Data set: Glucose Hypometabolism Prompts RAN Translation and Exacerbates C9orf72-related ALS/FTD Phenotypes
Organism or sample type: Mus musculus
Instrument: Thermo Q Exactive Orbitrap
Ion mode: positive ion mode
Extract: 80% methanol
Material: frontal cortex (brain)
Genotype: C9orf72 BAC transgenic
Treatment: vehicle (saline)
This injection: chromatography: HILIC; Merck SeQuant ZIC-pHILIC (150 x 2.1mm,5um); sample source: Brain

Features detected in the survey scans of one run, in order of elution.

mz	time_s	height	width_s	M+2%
191.102	500	4.5e4	16	-
111.091	500	3.7e4	10	-
104.130	500	3.6e4	10	-
142.049	500	2.3e4	16	-
147.117	501	2.3e5	17	-
197.004	501	1.2e5	13	-
104.134	501	8.7e4	10	-
291.025	501	5.1e4	8	-
179.063	501	4.9e4	82	-
216.048	501	4.8e4	10	-
190.996	501	3.0e4	6	-
238.030	501	3.0e4	10	-
260.195	501	2.8e4	8	-
385.099	501	2.6e4	7	-
381.084	501	2.6e4	7	-
175.022	502	1.3e5	12	-
179.048	502	8.6e4	17	-
104.120	502	6.5e4	13	-
269.043	502	6.2e4	7	-
325.037	502	5.8e4	7	-
114.055	502	4.7e4	76	-
104.138	502	4.5e4	11	-
218.986	502	3.4e4	7	-
197.980	502	3.4e4	5	-
631.119	502	3.2e4	5	-
326.046	502	2.7e4	6	-
392.286	502	2.7e4	87	-
684.198	502	2.6e4	8	-
348.027	502	2.5e4	7	-
104.095	503	1.4e5	5	-
215.063	503	9.1e4	12	-
104.078	503	8.1e4	6	-
104.075	503	4.1e4	6	-
247.078	503	3.9e4	6	-
106.049	503	3.1e4	12	-
253.066	503	3.1e4	8	-
174.013	504	1.1e5	10	-
104.992	504	8.1e4	87	-
215.039	504	4.7e4	11	-
104.125	504	4.4e4	16	-
224.087	504	4.0e4	4	-
165.136	504	3.0e4	5	-
256.016	504	2.7e4	7	-
141.065	506	1.9e5	13	-
189.123	506	1.9e5	10	-
369.211	506	7.6e4	10	-
227.113	506	7.0e4	10	-
185.114	506	5.2e4	70	-
311.178	506	2.1e4	8	-
357.211	507	2.6e4	6	-
146.081	508	3.7e5	10	-
175.107	508	2.2e5	10	-
103.039	508	8.3e4	5	-
199.180	508	8.1e4	7	-
110.060	508	6.0e4	12	-
184.094	509	1.7e5	7	-
102.091	509	1.6e5	11	-
144.065	509	1.2e5	10	-
161.130	510	1.2e5	4	-
189.086	512	3.4e5	16	-
212.127	512	1.9e5	6	-
144.927	512	6.7e4	23	-
172.169	512	6.2e4	8	-
104.115	513	1.9e5	12	-
104.098	513	1.7e5	11	-
104.095	513	1.5e5	11	-
266.114	513	8.0e4	6	-
322.909	513	7.7e4	13	-
120.080	513	7.4e4	12	-
262.980	513	7.4e4	7	-
233.050	513	2.9e4	14	-
104.120	514	2.4e5	6	-
104.089	514	1.7e5	5	-
104.122	514	1.3e5	6	-
104.132	514	1.2e5	10	-
172.060	514	5.3e4	6	-
344.983	514	2.4e4	14	-
245.179	515	1.2e5	5	-
247.003	515	5.9e4	15	-
124.075	518	1.2e5	12	-
304.007	518	2.2e4	25	-
104.134	519	1.2e5	12	-
107.966	519	6.7e4	15	-
163.112	520	2.1e4	9	-
144.101	521	1.7e5	9	-
122.071	521	9.9e4	16	-
198.167	521	5.1e4	48	-
343.056	521	4.5e4	5	-
162.100	521	4.5e4	8	-
226.044	523	2.3e5	14	-
147.043	523	1.2e5	13	-
117.102	523	5.7e4	6	-
305.097	523	4.2e4	13	-
183.077	523	2.9e4	8	-
321.074	523	2.7e4	5	-
106.971	523	2.1e4	41	-
140.001	524	3.9e5	5	-
391.282	524	3.6e5	5	-
147.117	524	2.4e5	13	-
123.044	524	1.9e5	13	-
536.163	524	1.8e5	5	-
217.154	524	1.7e5	12	-
213.159	524	1.1e5	5	-
199.180	524	1.1e5	39	-
610.182	524	1.1e5	5	-
119.049	524	1.1e5	15	-
170.095	524	9.9e4	10	-
228.231	524	9.5e4	5	-
186.184	524	8.6e4	5	-
104.122	524	5.7e4	10	-
185.021	524	5.2e4	23	-
156.101	524	5.1e4	16	-
201.086	524	4.7e4	27	-
280.048	524	4.5e4	9	-
124.024	524	3.8e4	24	-
201.123	524	3.5e4	11	-
161.117	524	3.4e4	48	-
758.217	524	3.3e4	5	-
190.118	524	3.0e4	6	-
133.105	525	9.1e4	44	-
145.133	525	5.8e4	18	-
261.143	525	5.3e4	14	-
257.123	525	4.4e4	20	-
302.030	525	3.4e4	13	-
327.079	525	3.2e4	9	-
308.047	525	3.0e4	11	-
429.099	525	2.7e4	5	-
248.026	525	2.7e4	10	-
167.012	525	2.4e4	14	-
202.122	526	1.1e5	158	-
115.086	526	1.1e5	44	-
223.107	526	8.5e4	14	-
242.052	526	4.7e4	38	-
164.070	526	3.3e4	19	-
226.090	526	3.0e4	20	-
173.128	526	2.5e4	37	-
327.007	526	2.4e4	51	-
160.180	526	2.4e4	9	-
331.160	526	2.3e4	13	-
180.978	526	2.3e4	6	-
260.043	526	2.0e4	6	-
146.165	528	2.1e5	29	-
244.093	528	1.5e5	14	-
167.048	528	1.3e5	149	-
183.073	528	1.2e5	9	-
304.174	528	9.4e4	13	-
184.107	528	8.7e4	18	-
184.045	528	5.1e4	26	-
120.102	528	4.8e4	11	-
162.089	528	4.3e4	14	-
150.112	528	3.9e4	10	-
161.086	528	2.9e4	9	-
141.102	528	2.9e4	34	-
205.055	528	2.7e4	10	-
295.128	528	2.4e4	25	-
234.169	528	2.4e4	38	-
161.128	528	2.4e4	9	-
384.032	528	2.2e4	10	-
235.080	528	2.1e4	38	-
100.112	529	1.6e5	23	-
143.081	529	1.2e5	18	-
166.051	529	9.1e4	46	-
357.212	529	6.6e4	14	-
142.086	529	3.5e4	42	-
94.065	529	2.7e4	36	-
217.104	529	2.6e4	34	-
134.060	529	2.5e4	39	-
164.081	529	2.3e4	6	-
354.283	529	2.1e4	14	-
134.081	530	1.7e5	13	-
244.057	530	5.0e4	10	-
140.037	530	3.6e4	9	-
329.004	530	3.5e4	20	-
208.990	530	3.2e4	31	-
227.069	530	3.0e4	28	-
153.102	530	2.6e4	43	-
117.074	530	2.6e4	27	-
224.087	530	2.5e4	24	-
123.099	530	2.1e4	37	-
191.163	530	2.1e4	34	-
183.061	532	7.3e4	153	-
155.081	532	6.4e4	39	-
124.112	532	4.2e4	36	-
207.077	532	4.1e4	28	-
224.063	532	3.3e4	9	-
79.989	532	3.1e4	39	-
431.248	532	2.9e4	10	-
247.096	532	2.8e4	39	-
179.994	532	2.6e4	42	-
224.185	532	2.5e4	33	-
240.065	532	2.5e4	32	-
214.144	532	2.3e4	36	-
224.112	533	1.7e5	15	-
118.089	533	8.5e4	5	-
352.122	533	7.1e4	10	-
87.044	533	5.6e4	20	-
179.063	533	4.9e4	47	-
150.054	533	4.4e4	41	-
246.144	533	4.3e4	14	-
151.086	533	4.3e4	41	-
126.066	533	3.6e4	42	-
272.026	533	3.5e4	9	-
313.002	533	3.2e4	10	-
112.039	533	3.1e4	44	-
333.167	533	2.7e4	6	-
163.139	533	2.6e4	15	-
140.081	533	2.5e4	38	-
326.030	533	2.4e4	9	-
127.123	533	2.2e4	9	-
135.120	533	2.1e4	6	-
257.148	533	2.1e4	36	-
226.072	533	2.1e4	18	-
412.950	533	2.0e4	9	-
231.000	534	3.1e5	11	-
154.026	534	2.4e5	10	-
103.086	534	1.3e5	39	-
417.028	534	7.0e4	9	-
121.039	534	6.9e4	10	-
312.991	534	6.4e4	10	-
180.068	534	5.7e4	8	-
250.050	534	5.7e4	41	-
246.973	534	5.4e4	10	-
204.062	534	5.0e4	9	-
280.138	534	4.8e4	27	-
106.045	534	4.8e4	44	-
107.049	534	4.4e4	16	-
156.138	534	4.3e4	41	-
291.009	534	4.3e4	9	-
128.056	534	4.3e4	15	-
188.127	534	3.5e4	24	-
405.198	534	3.5e4	41	-
431.139	534	3.4e4	9	-
145.068	534	3.4e4	13	-
127.061	534	3.3e4	37	-
395.046	534	3.2e4	6	-
374.104	534	3.0e4	9	-
125.090	534	2.8e4	41	-
265.013	534	2.7e4	5	-
245.089	534	2.7e4	5	-
420.105	534	2.4e4	6	-
284.098	534	2.2e4	10	-
185.064	534	2.0e4	11	-
373.064	534	2.0e4	6	-
100.075	535	1.8e5	47	-
184.071	535	1.2e5	11	-
171.089	535	7.2e4	13	-
227.113	535	6.5e4	15	-
334.973	535	5.5e4	11	-
286.995	535	4.8e4	9	-
164.143	535	4.1e4	52	-
178.107	535	4.0e4	18	-
122.060	535	4.0e4	36	-
207.158	535	3.5e4	43	-
439.010	535	3.4e4	8	-
180.076	535	2.9e4	9	-
288.143	535	2.9e4	8	-
140.047	535	2.7e4	8	-
218.102	535	2.5e4	10	-
98.060	535	2.1e4	31	-
306.985	535	2.1e4	9	-
164.091	535	2.0e4	22	-
202.107	535	1.9e4	27	-
128.070	537	8.7e4	57	-
204.122	537	8.1e4	44	-
145.097	537	4.5e4	41	-
158.165	537	2.8e4	37	-
289.175	537	2.7e4	10	-
179.127	537	2.0e4	25	-
134.117	538	2.7e5	33	-
294.144	538	1.0e5	11	-
213.123	538	9.7e4	24	-
138.091	538	6.9e4	38	-
213.063	538	4.7e4	11	-
129.102	538	4.5e4	43	-
271.074	538	4.2e4	33	-
153.065	538	4.0e4	18	-
170.086	538	3.7e4	6	-
152.081	538	3.1e4	39	-
285.154	538	3.0e4	11	-
181.096	538	2.5e4	41	-
163.139	538	2.3e4	17	-
225.195	538	2.0e4	33	-
197.089	539	2.9e5	13	-
84.081	539	2.6e5	18	-
195.122	539	1.5e5	45	-
218.113	539	1.5e5	17	-
177.086	539	8.9e4	13	-
112.075	539	7.5e4	22	-
96.044	539	6.9e4	39	-
167.081	539	6.4e4	48	-
176.139	539	4.9e4	23	-
168.065	539	4.3e4	38	-
113.107	539	4.3e4	46	-
180.101	539	4.2e4	33	-
117.065	539	4.2e4	33	-
270.147	539	4.0e4	28	-
170.084	539	4.0e4	15	-
212.148	539	3.8e4	42	-
179.048	539	3.4e4	34	-
272.133	539	3.1e4	10	-
92.070	539	2.9e4	33	-
162.008	539	2.7e4	39	-
119.060	539	2.7e4	41	-
150.091	539	2.4e4	39	-
139.122	539	2.3e4	36	-
147.983	539	2.2e4	23	-
218.211	539	2.0e4	11	-
277.088	540	1.4e5	11	-
340.197	540	9.2e4	14	-
190.107	540	8.8e4	33	-
406.130	540	8.1e4	13	-
186.123	540	6.7e4	42	-
231.133	540	4.8e4	26	-
136.112	540	4.1e4	44	-
228.195	540	3.6e4	37	-
121.064	540	3.4e4	29	-
185.091	540	3.0e4	38	-
241.154	540	2.6e4	37	-
154.049	540	2.3e4	29	-
356.998	540	2.2e4	5	-
165.102	540	2.1e4	37	-
277.120	542	3.4e4	10	-
111.091	542	2.6e4	46	-
261.120	542	2.1e4	17	-
210.088	543	3.8e4	10	-
174.076	543	2.4e4	32	-
200.102	543	2.3e4	13	-
144.076	543	2.0e4	8	-
205.068	544	2.2e5	13	-
258.109	544	2.0e5	12	-
284.133	544	2.0e5	15	-
90.091	544	1.2e5	43	-
241.128	544	6.8e4	12	-
441.153	544	4.8e4	13	-
89.071	544	3.1e4	34	-
466.917	544	2.8e4	13	-
189.123	544	2.8e4	38	-
257.098	544	2.7e4	29	-
170.969	546	1.9e5	12	-
596.215	546	1.1e5	13	-
160.071	546	8.5e4	9	-
211.996	546	7.0e4	12	-
193.143	546	4.4e4	41	-
186.943	546	3.4e4	13	-
174.112	546	3.0e4	29	-
268.103	547	2.6e5	36	-
174.033	547	1.6e5	23	-
109.076	547	8.9e4	37	-
235.128	547	4.9e4	10	-
99.055	547	4.8e4	46	-
153.065	547	2.9e4	5	-
163.125	547	2.7e4	31	-
215.063	547	2.2e4	12	-
318.949	547	2.0e4	8	-
147.076	548	2.8e5	23	-
194.102	548	1.2e5	12	-
140.070	548	9.9e4	14	-
105.074	548	9.6e4	29	-
248.123	548	6.5e4	13	-
170.095	548	5.9e4	18	-
158.081	548	5.2e4	20	-
136.021	548	4.9e4	34	-
407.109	548	4.5e4	13	-
191.102	548	4.1e4	14	-
146.018	548	3.6e4	37	-
188.091	548	2.9e4	31	-
226.079	548	2.6e4	12	-
252.972	548	2.6e4	12	-
216.133	548	2.6e4	10	-
298.095	548	2.5e4	33	-
173.078	549	7.5e4	26	-
128.081	549	4.6e4	39	-
233.062	549	3.4e4	19	-
290.159	551	1.5e5	19	-
166.097	551	9.2e4	48	-
233.914	551	8.1e4	34	-
168.076	551	5.3e4	33	-
204.097	551	4.3e4	13	-
232.128	551	4.0e4	10	-
158.044	551	3.4e4	9	-
194.048	551	3.1e4	18	-
204.109	551	2.9e4	9	-
134.071	551	2.9e4	37	-
260.123	551	2.6e4	12	-
147.055	551	2.1e4	31	-
213.026	551	2.0e4	5	-
197.053	552	2.4e5	10	-
175.071	552	1.2e5	12	-
245.073	552	8.1e4	13	-
235.912	552	6.9e4	32	-
371.112	552	3.8e4	14	-
153.065	552	2.9e4	14	-
70.065	552	2.8e4	37	-
223.092	552	2.6e4	10	-
138.066	552	2.4e4	38	-
302.159	552	2.0e4	6	-
120.065	553	7.9e4	35	-
365.173	553	3.9e4	10	-
147.112	553	2.7e4	17	-
216.079	553	2.5e4	34	-
